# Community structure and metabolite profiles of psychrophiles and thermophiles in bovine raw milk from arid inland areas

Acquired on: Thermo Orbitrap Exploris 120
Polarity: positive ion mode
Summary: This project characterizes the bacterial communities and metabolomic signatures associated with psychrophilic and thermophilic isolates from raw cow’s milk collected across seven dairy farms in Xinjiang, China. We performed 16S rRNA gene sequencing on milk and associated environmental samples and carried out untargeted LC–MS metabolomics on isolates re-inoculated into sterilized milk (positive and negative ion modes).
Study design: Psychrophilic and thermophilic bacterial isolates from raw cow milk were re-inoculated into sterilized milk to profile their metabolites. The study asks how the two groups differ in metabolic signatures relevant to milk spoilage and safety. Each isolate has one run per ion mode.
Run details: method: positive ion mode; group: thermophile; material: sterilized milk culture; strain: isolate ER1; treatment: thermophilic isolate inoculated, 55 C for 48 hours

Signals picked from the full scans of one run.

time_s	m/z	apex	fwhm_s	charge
319	132.531	6.8e4	4	-
319	213.635	6.3e4	2	-
319	101.011	6.1e4	5	-
319	193.122	2.0e5	2	-
319	605.540	1.5e5	2	-
319	158.986	8.1e4	9	-
319	330.500	7.7e4	3	-
319	651.207	7.1e4	3	-
319	180.066	6.2e4	2	-
319	155.975	6.1e4	11	-
320	350.936	3.1e5	4	3
320	270.279	1.1e5	4	-
320	267.060	8.1e4	3	-
320	167.013	5.1e4	8	-
320	214.253	4.3e5	3	-
320	119.014	2.4e5	27	-
320	195.993	2.0e5	87	-
320	358.228	1.6e5	2	-
320	207.174	1.3e5	29	-
320	167.999	1.1e5	28	-
320	405.369	7.9e4	2	-
320	143.034	5.7e4	4	-
320	354.298	3.5e5	2	-
320	222.113	7.9e4	28	-
320	384.943	6.7e4	3	-
320	258.279	4.5e5	3	1
320	348.311	2.2e5	2	-
320	312.486	8.5e4	4	-
320	525.900	7.4e4	4	-
321	430.653	1.4e5	3	-
321	167.107	1.2e5	3	-
321	915.564	8.0e4	6	-
321	183.588	5.6e4	3	-
321	318.077	4.5e4	3	-
321	123.117	4.4e4	3	-
321	130.050	2.0e5	107	-
321	176.151	1.5e5	3	-
321	242.284	1.1e5	3	-
321	183.174	8.0e4	2	-
321	143.959	7.9e4	20	-
